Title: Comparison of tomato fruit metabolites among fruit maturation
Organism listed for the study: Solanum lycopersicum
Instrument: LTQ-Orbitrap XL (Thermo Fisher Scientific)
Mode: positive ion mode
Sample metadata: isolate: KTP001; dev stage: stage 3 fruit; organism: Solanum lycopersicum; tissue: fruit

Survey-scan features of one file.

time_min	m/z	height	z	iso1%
6.53	208.072	5.7e4	-	-
6.56	578.057	3.4e4	-	-
6.59	163.039	5.7e4	-	-
6.59	248.186	5.0e4	-	-
6.59	151.075	3.9e4	-	-
6.59	190.063	3.6e4	-	-
6.59	252.171	3.4e4	-	-
6.61	417.242	9.7e4	-	-
6.61	355.102	4.9e4	-	-
6.64	327.045	5.1e4	-	-
6.66	199.289	6.3e4	-	-
6.71	235.184	5.2e4	-	-
6.71	277.093	3.5e4	-	-
6.74	182.985	7.7e4	-	-
6.74	578.286	4.2e4	-	-
6.74	565.276	3.6e4	1	37
6.76	458.159	6.3e4	1	27
6.76	578.185	3.9e4	-	-
6.76	578.094	3.8e4	-	-
6.78	207.102	1.5e5	1	12
6.78	423.205	5.7e4	-	-
6.83	327.039	5.3e4	-	-
6.85	145.050	3.0e5	-	-
6.85	422.202	3.0e5	-	-
6.85	225.112	1.4e5	-	-
6.85	243.123	7.3e4	1	19
6.85	405.175	7.2e4	1	27
6.85	234.134	3.9e4	-	-
6.85	144.078	3.7e4	-	-
6.88	318.155	9.3e4	-	-
6.90	578.326	4.2e4	-	-
6.93	136.062	5.1e4	-	-
6.96	578.271	3.4e4	-	-
6.99	578.227	4.3e4	-	-
6.99	161.081	4.1e4	-	-
6.99	235.176	4.0e4	-	-
6.99	143.070	3.7e4	-	-
6.99	578.237	3.4e4	-	-
6.99	578.295	3.4e4	-	-
7.02	340.160	7.4e4	-	-
7.02	173.081	3.8e4	-	-
7.11	327.045	5.6e4	-	-
7.13	180.102	3.5e4	-	-
7.13	577.865	3.4e4	-	-
7.19	325.092	1.7e5	1	14
7.19	327.057	3.7e4	-	-
7.22	199.293	7.0e4	-	-
7.28	292.212	4.9e4	-	-
7.30	195.088	3.1e5	-	-
7.33	199.294	5.9e4	-	-
7.33	436.342	5.5e4	1	28
7.33	488.170	4.5e4	-	-
7.33	577.912	4.1e4	-	-
7.39	145.050	2.9e5	-	-
7.42	112.087	4.0e4	-	-
7.45	327.060	6.1e4	-	-
7.47	346.132	1.6e5	-	-
7.47	207.102	8.2e4	-	-
7.47	199.296	7.1e4	-	-
7.50	278.106	5.3e4	-	-
7.53	181.050	9.4e4	-	-
7.53	343.102	5.5e4	-	-
7.53	288.180	4.8e4	-	-
7.59	578.029	4.4e4	-	-
7.59	578.012	3.9e4	-	-
7.61	295.129	1.8e5	1	14
7.61	469.145	1.3e5	1	20
7.61	348.165	3.4e4	-	-
7.64	631.198	2.5e5	1	26
7.66	577.985	4.1e4	-	-
7.77	192.077	8.1e4	-	-
7.77	578.241	4.2e4	-	-
7.79	279.137	7.6e4	-	-
7.79	199.297	7.1e4	-	-
7.79	578.385	5.6e4	-	-
7.79	261.127	5.4e4	-	-
7.82	149.074	1.0e5	-	-
7.82	327.076	4.9e4	-	-
7.82	233.081	3.4e4	-	-
7.88	327.107	6.9e4	-	-
7.88	262.165	5.2e4	-	-
7.88	577.995	3.8e4	-	-
7.88	578.163	3.6e4	-	-
7.91	180.087	3.0e5	1	6
7.91	265.128	1.2e5	1	15
7.91	147.044	1.2e5	-	-
7.91	405.175	7.7e4	1	25
7.91	314.280	3.7e4	-	-
7.91	287.110	3.6e4	-	-
7.91	578.053	3.4e4	-	-
7.94	165.055	2.4e5	1	9
7.94	327.065	6.8e4	-	-
7.94	411.060	3.6e4	-	-
7.94	577.955	3.5e4	-	-
7.97	292.212	1.2e5	1	16
7.97	344.134	4.2e4	-	-
8.03	578.113	3.6e4	-	-
8.09	517.155	9.4e4	1	25
8.09	312.165	7.4e4	-	-
8.09	295.139	6.2e4	-	-
8.09	327.082	4.3e4	-	-
8.12	199.301	5.7e4	-	-
8.15	181.050	1.9e5	1	10
8.15	427.055	5.1e4	-	-
8.18	327.070	5.6e4	-	-
8.21	266.162	2.1e5	2	47
8.21	163.039	1.8e5	1	9
8.21	343.102	1.6e5	1	19
8.21	531.318	6.5e4	-	-
8.21	327.074	5.9e4	-	-
8.24	578.069	3.9e4	-	-
8.27	578.222	3.4e4	-	-
8.34	325.092	2.5e5	1	17
8.37	199.300	7.5e4	-	-
8.37	503.146	5.6e4	-	-
8.40	362.145	1.9e5	1	17
8.40	128.071	7.1e4	-	-
8.43	163.097	2.6e5	1	9
8.43	271.096	1.0e5	-	-
8.43	271.118	5.8e4	-	-
8.43	312.192	3.5e4	-	-
8.46	325.149	2.2e5	1	16
8.46	117.091	8.5e4	-	-
8.46	325.113	5.4e4	-	-
8.46	127.075	3.4e4	-	-
8.49	225.112	1.9e5	1	12
8.49	405.175	1.4e5	1	22
8.49	387.165	1.1e5	-	-
8.49	422.202	6.0e4	-	-
8.49	327.088	4.8e4	-	-
8.52	207.102	1.7e5	-	-
8.52	578.090	3.8e4	-	-
8.55	327.095	6.1e4	-	-
8.61	578.249	4.0e4	-	-
8.64	179.070	5.1e4	-	-
8.64	612.250	4.1e4	-	-
8.64	578.190	3.6e4	-	-
8.67	792.292	4.2e4	-	-
8.70	327.107	5.1e4	-	-
8.70	159.102	5.0e4	-	-
8.70	578.259	4.1e4	-	-
8.70	578.061	4.0e4	-	-
8.70	578.172	4.0e4	-	-
8.72	370.171	1.3e5	1	15
8.72	460.265	1.1e5	1	24
8.72	247.133	9.8e4	1	14
8.72	353.144	6.8e4	-	-
8.72	199.302	6.7e4	-	-
8.72	490.265	4.1e4	-	-
8.75	274.201	6.8e4	-	-
8.75	578.242	6.3e4	-	-
8.75	177.112	4.6e4	-	-
8.75	499.126	4.5e4	-	-
8.75	788.334	3.7e4	-	-
8.78	183.031	4.2e4	-	-
8.78	467.189	3.6e4	-	-
8.81	349.089	5.3e4	-	-
8.81	182.081	4.8e4	-	-
8.83	147.044	2.0e5	1	10
8.83	309.097	1.1e5	-	-
8.83	180.102	8.8e4	-	-
8.86	199.306	5.6e4	-	-
8.86	372.165	5.4e4	-	-
8.89	298.212	2.2e5	1	16
8.89	245.138	5.3e4	-	-
8.89	231.113	4.4e4	-	-
8.92	163.075	5.9e4	-	-
8.92	360.129	5.7e4	-	-
8.92	327.082	3.8e4	-	-
8.95	578.152	4.7e4	-	-
8.95	578.113	3.9e4	-	-
8.95	578.139	3.5e4	-	-
8.98	199.304	7.3e4	-	-
8.98	211.133	5.8e4	-	-
9.01	223.133	1.0e5	1	17
9.01	293.150	8.7e4	-	-
9.01	480.171	4.2e4	-	-
9.01	420.223	3.8e4	-	-
9.04	403.196	1.2e5	1	21
9.04	193.122	5.9e4	-	-
9.04	327.078	4.9e4	-	-
9.04	578.090	3.6e4	-	-
9.07	352.160	9.2e4	-	-
9.07	173.081	6.2e4	-	-
9.07	241.143	4.1e4	-	-
9.10	183.065	1.9e5	-	-
9.10	345.118	6.6e4	-	-
9.10	155.070	5.3e4	-	-
9.10	362.145	4.1e4	-	-
9.10	119.107	4.0e4	-	-
9.13	327.068	5.4e4	-	-
9.13	185.117	4.1e4	-	-
9.17	325.113	1.4e5	1	21
9.17	171.138	5.3e4	-	-
9.20	167.070	1.9e5	1	9
9.20	362.181	7.6e4	-	-
9.20	285.097	6.1e4	-	-
9.20	302.123	5.1e4	-	-
9.20	271.118	4.2e4	-	-
9.20	465.198	3.5e4	-	-
